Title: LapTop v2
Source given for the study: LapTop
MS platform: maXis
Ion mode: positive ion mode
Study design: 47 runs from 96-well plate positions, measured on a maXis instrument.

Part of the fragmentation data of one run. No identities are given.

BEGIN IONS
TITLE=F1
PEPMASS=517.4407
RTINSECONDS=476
109.064 63
210.129 47
221.163 56
233.114 65
261.146 999
262.148 233
263.157 127
264.169 45
269.154 55
313.144 45
356.114 45
441.849 51
515.372 117
517.444 51
END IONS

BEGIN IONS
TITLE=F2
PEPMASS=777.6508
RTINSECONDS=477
120.982 220
167.155 216
226.950 341
385.248 238
493.341 265
517.269 378
519.289 284
520.291 254
522.288 235
547.393 265
773.518 469
774.529 549
775.532 999
776.051 341
END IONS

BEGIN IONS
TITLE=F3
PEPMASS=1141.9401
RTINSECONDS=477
74.984 539
158.974 617
197.980 529
266.933 637
469.940 558
533.383 783
545.358 598
561.494 627
590.596 647
605.447 519
671.437 764
677.370 833
871.660 539
1139.834 999
END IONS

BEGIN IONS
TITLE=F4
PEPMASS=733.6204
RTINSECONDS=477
155.087 310
158.966 410
216.998 310
288.182 352
305.127 431
477.244 300
491.369 547
533.386 363
630.688 310
674.478 347
710.723 368
730.545 321
731.497 852
731.526 999
END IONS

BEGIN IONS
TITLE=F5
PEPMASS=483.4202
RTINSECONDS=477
121.104 687
165.171 610
209.118 506
231.102 636
262.130 532
278.177 506
305.134 558
318.820 765
330.190 558
416.768 532
419.272 584
456.297 999
481.357 571
481.390 610
END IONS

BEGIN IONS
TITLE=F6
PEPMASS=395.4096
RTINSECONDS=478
105.070 468
106.073 276
107.083 249
117.070 365
119.086 481
131.084 253
142.080 249
143.085 297
144.095 383
145.101 999
157.105 438
159.120 766
171.116 262
173.134 344
END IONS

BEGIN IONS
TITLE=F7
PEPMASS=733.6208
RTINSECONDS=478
96.088 423
149.060 416
162.134 451
305.141 680
315.152 520
389.306 430
404.250 652
431.276 659
477.334 576
478.342 423
665.489 610
712.373 451
717.508 645
731.528 999
END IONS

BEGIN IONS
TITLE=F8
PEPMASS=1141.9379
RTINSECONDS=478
148.948 550
163.072 441
226.949 728
226.985 519
235.094 418
295.188 480
389.255 403
563.385 441
584.936 418
617.431 488
754.280 418
787.488 519
1138.735 410
1139.797 999
END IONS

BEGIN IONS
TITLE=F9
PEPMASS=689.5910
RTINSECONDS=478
206.102 297
249.112 382
267.122 293
349.190 312
361.231 586
431.207 293
433.217 544
448.355 324
460.871 386
533.387 305
686.502 428
687.455 999
687.473 656
687.496 853
END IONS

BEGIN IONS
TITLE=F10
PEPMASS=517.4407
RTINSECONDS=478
261.147 999
262.148 196
515.370 62
END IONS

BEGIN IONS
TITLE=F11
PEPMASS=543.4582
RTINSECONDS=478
119.084 136
142.938 232
185.130 152
228.194 142
261.147 999
262.148 219
262.195 126
263.158 139
289.136 152
289.176 152
291.153 190
307.148 149
463.352 131
543.456 281
END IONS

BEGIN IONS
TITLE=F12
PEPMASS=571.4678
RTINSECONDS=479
173.151 216
174.157 270
231.197 231
313.134 213
315.078 188
315.155 871
317.172 999
318.176 219
319.190 243
365.126 182
369.261 228
501.368 188
543.439 203
569.390 647
END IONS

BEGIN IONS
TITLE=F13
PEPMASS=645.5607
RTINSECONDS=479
129.067 155
249.140 157
279.275 157
282.809 168
315.159 181
317.178 155
345.231 197
347.226 181
391.244 186
401.231 176
443.302 155
489.356 173
577.405 186
643.474 999
END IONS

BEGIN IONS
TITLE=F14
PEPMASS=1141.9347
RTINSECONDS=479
224.163 470
226.952 790
274.155 462
533.388 563
534.377 479
549.338 487
549.405 495
559.394 579
631.412 554
632.442 462
643.456 521
675.450 697
1139.781 999
1139.806 865
END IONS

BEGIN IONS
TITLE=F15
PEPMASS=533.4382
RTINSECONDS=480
131.079 543
143.085 532
249.113 912
275.120 695
279.156 836
289.132 576
376.292 576
410.797 652
509.915 706
517.355 565
530.358 608
531.381 999
531.461 673
531.898 641
END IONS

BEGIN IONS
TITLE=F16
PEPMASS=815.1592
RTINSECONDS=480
289.144 270
404.926 291
461.285 287
477.353 222
681.351 219
771.490 236
786.531 270
811.518 329
811.531 318
811.579 239
812.532 342
812.579 233
813.490 345
813.557 999
END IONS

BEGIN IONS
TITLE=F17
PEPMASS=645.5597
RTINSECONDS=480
181.123 196
292.162 196
307.149 229
335.218 202
363.220 229
387.216 358
389.227 206
391.246 355
393.223 226
572.394 189
606.005 189
610.399 289
642.458 412
643.478 999
END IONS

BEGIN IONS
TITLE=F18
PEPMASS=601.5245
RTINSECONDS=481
151.108 142
158.972 144
259.129 142
333.164 189
343.185 367
345.204 999
346.215 353
347.191 166
353.911 166
361.236 171
411.371 152
494.360 149
599.454 279
599.887 159
END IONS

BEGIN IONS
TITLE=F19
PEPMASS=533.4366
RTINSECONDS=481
218.095 222
223.131 188
249.108 324
249.137 241
252.172 196
267.164 230
275.130 286
302.980 204
329.253 192
341.207 192
403.247 215
452.382 215
531.369 283
531.402 999
END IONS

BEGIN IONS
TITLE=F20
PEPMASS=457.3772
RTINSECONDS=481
107.083 134
109.097 148
118.069 115
123.077 115
140.943 168
184.897 154
195.818 148
201.089 999
217.121 109
261.053 129
270.228 148
343.182 129
346.291 115
455.394 157
END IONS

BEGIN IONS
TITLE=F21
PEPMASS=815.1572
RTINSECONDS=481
187.148 363
223.092 391
226.952 419
317.172 363
555.226 374
617.455 363
651.568 357
786.551 385
810.123 380
811.546 569
811.560 424
812.567 586
812.618 541
813.555 999
END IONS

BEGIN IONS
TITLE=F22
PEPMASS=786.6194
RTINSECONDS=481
184.073 449
226.953 320
251.128 331
501.282 466
503.310 466
505.332 527
533.383 348
534.268 393
570.519 353
771.913 410
783.559 999
784.488 415
784.551 679
786.621 702
END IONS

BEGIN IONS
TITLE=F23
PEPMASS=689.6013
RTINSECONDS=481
267.123 439
361.236 462
379.224 381
405.222 629
431.309 427
433.216 595
434.217 393
551.378 543
578.648 375
671.451 577
686.451 600
686.505 525
687.451 999
687.504 768
END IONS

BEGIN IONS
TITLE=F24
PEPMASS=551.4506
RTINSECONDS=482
121.102 253
123.042 249
133.099 244
145.102 249
157.099 239
159.117 219
175.149 239
184.892 234
239.124 999
313.269 239
314.285 278
315.185 293
378.034 283
549.417 443
END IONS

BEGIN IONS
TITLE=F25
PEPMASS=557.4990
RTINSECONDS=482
205.046 306
219.098 295
300.166 300
301.135 485
303.158 462
316.156 352
317.178 768
339.948 387
402.848 306
414.295 422
496.108 329
532.023 341
555.360 554
555.421 999
END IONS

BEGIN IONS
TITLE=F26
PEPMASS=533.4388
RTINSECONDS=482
172.107 318
207.144 338
229.138 331
249.059 331
249.111 311
251.125 562
275.126 351
337.190 477
411.313 344
419.301 331
463.287 404
469.186 318
493.525 331
531.365 999
END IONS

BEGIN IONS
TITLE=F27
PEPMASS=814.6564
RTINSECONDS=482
409.340 482
437.288 474
457.322 500
496.808 525
531.339 525
534.381 516
615.618 466
789.795 559
790.549 466
796.049 559
810.578 567
811.557 567
811.590 999
812.523 482
END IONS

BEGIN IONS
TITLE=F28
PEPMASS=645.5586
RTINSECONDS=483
158.972 277
209.078 258
251.084 217
275.180 210
301.259 206
347.220 372
371.241 229
373.241 251
389.199 229
391.237 328
401.236 229
575.422 225
642.460 265
643.457 999
END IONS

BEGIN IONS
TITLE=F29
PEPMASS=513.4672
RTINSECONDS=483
174.970 219
217.124 229
235.128 411
259.132 411
261.154 238
344.395 261
367.658 271
384.307 224
419.320 261
464.772 252
469.250 210
478.261 247
496.439 210
511.394 999
END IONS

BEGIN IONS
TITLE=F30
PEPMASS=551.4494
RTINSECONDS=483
97.059 195
128.059 178
131.006 210
160.827 188
177.091 224
239.124 999
293.177 178
295.146 483
296.156 178
313.275 277
314.276 309
548.391 291
548.536 185
549.406 263
END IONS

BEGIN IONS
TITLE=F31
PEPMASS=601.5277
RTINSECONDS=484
127.861 172
172.146 164
194.116 175
313.249 167
331.183 172
345.203 758
345.246 202
346.201 181
347.204 220
357.255 268
493.325 167
598.427 214
599.445 999
601.534 205
END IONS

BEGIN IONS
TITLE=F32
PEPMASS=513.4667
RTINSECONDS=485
133.995 364
235.157 421
259.112 350
259.167 335
261.150 350
281.182 350
310.029 307
316.873 314
344.177 335
425.266 328
443.315 492
484.351 335
510.382 421
511.398 999
END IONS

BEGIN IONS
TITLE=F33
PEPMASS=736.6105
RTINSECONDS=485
253.190 527
300.179 527
309.176 464
320.253 983
359.959 503
388.709 495
472.434 488
482.320 668
485.302 999
602.444 582
732.538 873
733.479 747
733.523 566
734.509 574
END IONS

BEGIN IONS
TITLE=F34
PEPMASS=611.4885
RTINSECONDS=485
158.971 201
293.046 191
315.152 201
345.196 187
357.202 218
401.379 198
443.309 184
588.967 191
596.350 211
608.447 426
608.753 999
609.084 750
609.422 538
609.751 273
END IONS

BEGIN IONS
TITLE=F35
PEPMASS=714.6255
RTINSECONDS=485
97.063 122
250.253 177
262.254 999
263.254 290
267.113 129
278.933 104
280.262 267
403.250 127
459.242 132
507.362 145
517.475 125
534.491 118
647.469 129
711.484 213
END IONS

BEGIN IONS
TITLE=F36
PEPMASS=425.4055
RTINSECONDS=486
105.930 649
109.101 999
119.086 494
131.095 536
135.117 536
142.930 494
154.080 484
159.114 556
175.112 515
201.123 525
205.239 505
311.283 494
331.306 566
411.362 670
END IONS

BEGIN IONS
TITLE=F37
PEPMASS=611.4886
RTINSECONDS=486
129.981 153
329.201 162
343.236 162
359.186 228
369.265 165
431.327 165
497.380 185
528.399 165
547.397 182
608.398 196
608.454 286
608.754 370
609.084 999
609.428 725
END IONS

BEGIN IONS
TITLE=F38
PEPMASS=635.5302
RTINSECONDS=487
125.102 150
159.124 150
161.099 150
211.094 560
226.947 532
341.276 156
377.237 303
449.374 156
602.757 161
615.458 224
632.422 251
632.467 287
633.051 158
633.439 999
END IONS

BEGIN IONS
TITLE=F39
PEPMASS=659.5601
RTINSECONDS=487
109.102 93
177.085 104
233.077 129
321.161 89
349.160 121
375.214 93
401.230 399
402.231 193
403.245 999
404.252 220
405.236 118
407.235 113
429.276 164
657.477 467
END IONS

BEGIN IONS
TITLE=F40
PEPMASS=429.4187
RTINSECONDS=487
107.086 724
131.086 643
133.065 554
135.115 515
145.103 705
155.088 588
157.102 689
159.116 701
173.132 748
175.109 941
185.133 709
189.130 778
393.357 647
411.363 999
END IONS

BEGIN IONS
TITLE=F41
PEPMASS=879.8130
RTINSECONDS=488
198.008 43
307.151 46
451.355 999
452.356 230
453.359 95
469.361 81
470.362 90
727.485 43
808.589 63
809.585 54
875.613 49
876.576 73
876.612 83
877.596 63
END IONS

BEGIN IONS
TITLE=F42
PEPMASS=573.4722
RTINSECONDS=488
317.173 999
318.178 206
319.178 64
END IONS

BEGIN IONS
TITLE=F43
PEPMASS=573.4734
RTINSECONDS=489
317.173 999
318.176 263
319.183 54
571.454 44
END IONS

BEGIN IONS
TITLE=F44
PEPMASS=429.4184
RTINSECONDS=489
107.085 460
123.119 518
143.084 654
155.085 513
157.101 811
163.110 706
173.132 434
175.112 481
199.152 513
211.150 445
303.268 450
393.343 528
411.365 999
412.367 601
END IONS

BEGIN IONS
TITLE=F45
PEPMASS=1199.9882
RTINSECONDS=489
134.987 301
190.858 273
215.177 268
226.953 999
360.306 290
465.203 346
541.184 273
641.183 296
646.511 296
691.463 307
776.438 273
919.182 301
924.975 335
1197.834 446
END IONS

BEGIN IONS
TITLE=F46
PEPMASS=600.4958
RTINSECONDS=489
115.112 303
117.090 172
174.156 172
185.139 199
231.196 210
261.154 244
317.172 525
345.203 999
346.211 194
347.216 169
371.236 176
597.427 192
597.490 174
598.419 287
END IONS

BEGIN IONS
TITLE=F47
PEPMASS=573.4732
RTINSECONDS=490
315.155 57
317.174 999
318.177 276
319.184 68
571.403 43
END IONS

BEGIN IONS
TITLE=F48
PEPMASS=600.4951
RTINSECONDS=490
115.114 160
173.156 387
185.129 166
261.150 185
301.225 119
317.173 999
318.177 190
331.147 124
345.206 799
346.211 163
371.246 153
543.384 125
597.415 232
597.448 224
END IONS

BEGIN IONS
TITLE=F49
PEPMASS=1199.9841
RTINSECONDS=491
135.006 638
216.925 650
226.951 782
233.078 746
266.976 638
343.271 638
379.920 662
391.129 638
430.909 746
570.432 638
690.952 638
877.914 686
892.367 650
1197.850 999
END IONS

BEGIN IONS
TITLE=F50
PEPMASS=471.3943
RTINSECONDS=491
107.084 156
119.087 127
129.991 127
135.119 122
157.080 133
171.107 122
173.105 136
173.125 162
189.047 136
215.106 999
280.241 136
316.220 130
354.264 125
469.338 185
END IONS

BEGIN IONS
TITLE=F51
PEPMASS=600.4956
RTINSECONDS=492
173.156 199
214.156 103
315.164 120
317.174 999
318.178 187
343.215 114
345.206 198
348.236 86
369.270 92
388.287 83
545.395 91
596.907 112
597.422 139
598.434 209
END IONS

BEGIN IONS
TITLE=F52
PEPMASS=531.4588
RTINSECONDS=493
107.091 54
157.995 52
203.820 45
261.148 269
275.162 999
276.165 99
277.180 70
289.196 44
528.420 63
529.398 68
END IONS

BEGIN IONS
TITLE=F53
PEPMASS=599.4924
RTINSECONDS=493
157.099 55
315.153 60
317.173 999
318.173 236
319.177 51
341.164 69
343.181 95
344.210 54
345.203 59
347.218 84
427.299 55
446.353 55
596.407 116
597.405 245
END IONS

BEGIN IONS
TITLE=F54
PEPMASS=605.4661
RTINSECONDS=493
129.988 210
161.064 241
189.057 429
207.063 445
225.074 360
265.960 204
317.164 225
319.150 210
347.226 347
491.331 210
493.276 341
545.394 289
602.436 344
603.433 999
END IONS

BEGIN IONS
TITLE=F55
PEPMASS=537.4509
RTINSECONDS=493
153.989 185
183.063 160
206.927 188
268.299 146
279.229 156
283.137 146
283.287 149
285.181 224
292.277 153
389.078 160
427.113 174
517.332 171
534.416 309
535.395 999
END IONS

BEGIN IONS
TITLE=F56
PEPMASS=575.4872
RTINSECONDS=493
317.173 999
318.175 166
319.183 54
573.412 237
END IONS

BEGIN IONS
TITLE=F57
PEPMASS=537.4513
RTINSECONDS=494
95.083 146
118.932 160
129.986 186
133.103 152
158.964 141
199.157 146
213.081 160
213.165 132
227.020 132
234.194 149
256.873 127
260.131 127
531.195 160
535.398 999
END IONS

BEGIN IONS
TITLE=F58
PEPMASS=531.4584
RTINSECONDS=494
101.057 51
143.082 58
159.119 52
171.111 65
190.081 61
261.148 118
263.167 54
275.162 999
276.164 230
465.363 51
528.422 76
529.365 61
529.412 87
529.466 71
END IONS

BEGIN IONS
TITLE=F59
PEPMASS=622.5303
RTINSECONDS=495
60.932 359
111.035 349
125.059 286
156.076 458
171.058 338
183.062 328
199.095 416
287.125 286
313.276 401
335.212 307
554.380 401
619.448 999
620.456 473
620.518 468
END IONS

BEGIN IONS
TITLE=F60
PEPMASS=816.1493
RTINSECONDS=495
365.146 47
574.412 72
812.589 59
813.569 80
814.466 43
814.569 999
END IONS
